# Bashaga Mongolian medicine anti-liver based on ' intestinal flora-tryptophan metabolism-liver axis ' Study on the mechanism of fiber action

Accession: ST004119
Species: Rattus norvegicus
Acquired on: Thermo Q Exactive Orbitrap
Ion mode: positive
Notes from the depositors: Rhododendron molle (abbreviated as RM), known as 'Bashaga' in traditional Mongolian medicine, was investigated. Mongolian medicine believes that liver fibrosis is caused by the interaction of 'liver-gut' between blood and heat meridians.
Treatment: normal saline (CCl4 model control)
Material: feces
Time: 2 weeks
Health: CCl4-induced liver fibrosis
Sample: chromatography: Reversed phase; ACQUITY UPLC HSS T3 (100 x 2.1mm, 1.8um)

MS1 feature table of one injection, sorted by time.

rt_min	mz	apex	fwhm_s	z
8.91	443.352	3.8e5	11	-
8.91	207.175	3.4e5	15	-
8.91	205.159	3.0e5	11	-
8.91	147.117	2.9e5	13	-
8.91	187.148	2.1e5	13	-
8.91	397.348	2.0e5	28	-
8.91	119.086	1.9e5	11	-
8.91	173.133	1.8e5	11	-
8.91	586.418	1.8e5	15	-
8.95	551.395	1.4e6	6	2
8.95	200.227	7.4e5	13	-
8.95	357.279	6.6e5	9	-
8.95	497.361	4.9e5	11	-
8.95	215.180	4.2e5	9	-
8.95	531.366	3.9e5	9	-
8.95	233.190	3.7e5	11	-
8.95	439.357	3.5e5	11	-
8.95	229.195	3.3e5	9	-
8.95	465.298	3.3e5	11	-
8.95	553.873	3.3e5	6	-
8.95	375.290	2.7e5	6	-
8.95	145.101	2.6e5	11	-
8.95	161.133	2.5e5	15	-
8.95	381.352	2.2e5	9	-
8.95	445.277	1.8e5	11	-
8.95	728.406	1.5e5	15	-
8.95	235.206	1.5e5	13	-
8.95	719.448	1.3e5	24	-
8.95	417.336	1.3e5	24	-
8.95	248.149	1.3e5	24	-
8.95	491.374	1.2e5	32	-
8.95	165.114	1.1e5	35	-
8.98	529.382	2.0e6	7	2
8.98	385.310	5.3e5	9	-
8.98	490.361	2.4e5	11	-
8.98	383.331	2.0e5	19	-
8.98	913.588	1.3e5	11	-
8.98	872.541	1.1e5	17	-
9.02	347.294	5.6e5	11	-
9.02	593.332	1.9e5	9	-
9.02	415.321	1.4e5	15	-
9.02	389.249	1.1e5	15	-
9.06	507.369	1.8e6	9	2
9.06	393.299	8.8e5	9	-
9.06	509.847	6.3e5	9	2
9.06	585.473	5.9e5	9	-
9.06	110.522	5.8e5	21	-
9.06	473.309	4.9e5	9	-
9.06	567.462	4.0e5	9	-
9.06	608.458	3.0e5	9	-
9.06	891.574	1.9e5	24	-
9.06	100.014	1.7e5	65	-
9.06	130.522	1.6e5	11	-
9.06	474.331	1.6e5	13	-
9.06	131.165	1.4e5	30	-
9.06	160.984	1.0e5	15	-
9.09	487.834	6.2e5	9	-
9.09	546.353	4.8e5	9	-
9.09	389.268	3.2e5	21	-
9.09	310.274	2.1e5	11	-
9.09	508.340	1.9e5	9	-
9.09	133.033	1.2e5	15	-
9.13	465.821	1.1e6	11	-
9.13	371.295	1.1e6	9	-
9.13	454.830	7.1e5	6	-
9.13	908.651	4.0e5	11	-
9.13	870.064	2.3e5	24	-
9.13	825.535	2.0e5	13	2
9.13	166.983	1.3e5	13	-
9.16	432.817	7.5e5	11	-
9.16	429.282	5.7e5	9	-
9.16	484.473	3.5e5	9	-
9.16	123.079	2.8e5	15	-
9.16	109.516	1.6e5	13	-
9.16	113.519	1.2e5	9	-
9.20	396.204	1.8e6	9	-
9.20	309.242	1.6e6	13	-
9.20	245.226	1.6e6	11	-
9.20	443.807	1.2e6	13	2
9.20	277.216	1.2e6	9	-
9.20	864.625	1.1e6	9	1
9.20	321.240	9.9e5	7	-
9.20	421.795	8.3e5	13	-
9.20	398.200	7.7e5	13	-
9.20	432.267	6.7e5	90	2
9.20	112.520	6.3e5	30	-
9.20	394.204	6.1e5	13	-
9.20	402.290	3.6e5	15	-
9.20	359.202	3.5e5	15	-
9.20	803.523	2.9e5	21	-
9.20	782.011	2.8e5	15	-
9.20	410.142	2.2e5	13	-
9.20	826.540	1.9e5	13	-
9.20	759.998	1.7e5	21	-
9.24	385.256	1.1e6	6	-
9.24	200.228	6.5e5	34	-
9.24	349.283	6.1e5	9	-
9.24	419.316	5.7e5	9	-
9.24	441.261	5.6e5	15	1
9.24	179.143	2.9e5	11	-
9.24	109.101	2.3e5	6	-
9.24	890.568	1.8e5	17	-
9.24	715.472	1.7e5	23	-
9.24	110.024	1.3e5	19	-
9.24	116.107	1.3e5	19	-
9.27	355.282	5.5e5	13	-
9.27	307.227	4.0e5	13	-
9.27	318.197	3.6e5	8	-
9.27	137.133	2.9e5	11	-
9.31	163.148	2.0e6	8	-
9.31	133.101	1.9e6	8	-
9.31	315.268	1.8e6	8	-
9.31	318.695	1.8e6	8	2
9.31	161.133	1.7e6	8	-
9.31	187.148	1.7e6	8	-
9.31	501.339	1.5e6	8	-
9.31	135.117	1.4e6	8	-
9.31	119.086	1.3e6	8	-
9.31	275.237	1.2e6	8	-
9.31	118.065	1.2e6	13	-
9.31	193.159	1.2e6	8	-
9.31	261.221	1.2e6	8	-
9.31	285.221	1.1e6	8	-
9.31	235.206	1.1e6	8	-
9.31	205.195	1.1e6	8	-
9.31	234.198	1.1e6	11	-
9.31	121.102	1.0e6	8	-
9.31	257.190	9.9e5	8	-
9.31	145.101	9.5e5	8	-
9.31	257.226	9.4e5	8	-
9.31	159.117	9.4e5	8	-
9.31	227.180	9.2e5	8	-
9.31	259.206	9.0e5	8	-
9.31	271.206	8.8e5	8	-
9.31	329.284	8.6e5	8	-
9.31	231.175	8.4e5	8	-
9.31	173.133	8.3e5	8	-
9.31	313.252	7.8e5	8	-
9.31	231.211	7.4e5	8	-
9.31	602.335	7.1e5	8	-
9.31	111.081	7.0e5	8	-
9.31	273.221	7.0e5	11	-
9.31	631.455	6.5e5	8	-
9.31	393.352	6.5e5	8	-
9.31	123.117	6.4e5	8	-
9.31	301.253	6.3e5	8	-
9.31	283.242	6.0e5	8	-
9.31	715.519	5.2e5	8	-
9.31	243.211	5.1e5	11	-
9.31	395.367	5.1e5	8	-
9.31	174.957	5.0e5	13	-
9.31	432.146	4.7e5	21	-
9.31	269.226	4.5e5	8	-
9.31	413.378	4.5e5	88	-
9.31	241.195	4.0e5	8	-
9.31	179.180	3.9e5	11	-
9.31	619.325	3.8e5	8	-
9.31	381.315	3.5e5	11	-
9.31	529.339	3.4e5	30	-
9.31	215.984	3.3e5	64	-
9.31	181.988	3.0e5	13	-
9.31	243.002	2.9e5	43	-
9.31	165.128	2.8e5	13	-
9.31	182.022	1.3e5	23	-
9.31	176.953	1.3e5	19	-
9.31	324.253	1.1e5	13	-
9.34	693.476	1.7e6	9	1
9.34	737.503	1.2e6	8	-
9.34	336.274	1.2e6	9	-
9.34	629.439	8.2e5	13	-
9.34	341.230	7.6e5	9	-
9.34	319.248	7.6e5	6	-
9.34	497.360	6.9e5	17	-
9.34	746.526	6.6e5	9	-
9.34	661.464	3.9e5	8	-
9.34	358.295	3.2e5	13	-
9.34	130.154	3.1e5	36	-
9.34	446.265	2.8e5	15	-
9.34	759.496	2.0e5	28	-
9.34	142.991	1.7e5	25	-
9.34	162.113	1.6e5	32	-
9.34	228.008	1.6e5	30	-
9.34	188.979	1.5e5	19	-
9.38	340.285	1.8e6	8	1
9.38	469.329	1.0e6	11	1
9.38	671.494	5.1e5	9	-
9.38	501.356	3.8e5	11	-
9.38	525.340	2.1e5	9	-
9.41	280.264	1.5e6	12	1
9.41	649.450	1.3e6	8	-
9.41	317.269	1.2e6	8	-
9.41	550.387	1.1e6	11	1
9.41	702.499	8.7e5	8	1
9.41	112.520	8.6e5	30	-
9.41	429.336	6.9e5	6	-
9.41	627.468	4.4e5	6	-
9.41	165.091	3.4e5	13	-
9.41	293.211	2.9e5	28	-
9.41	572.366	1.8e5	17	-
9.45	255.232	8.6e5	6	-
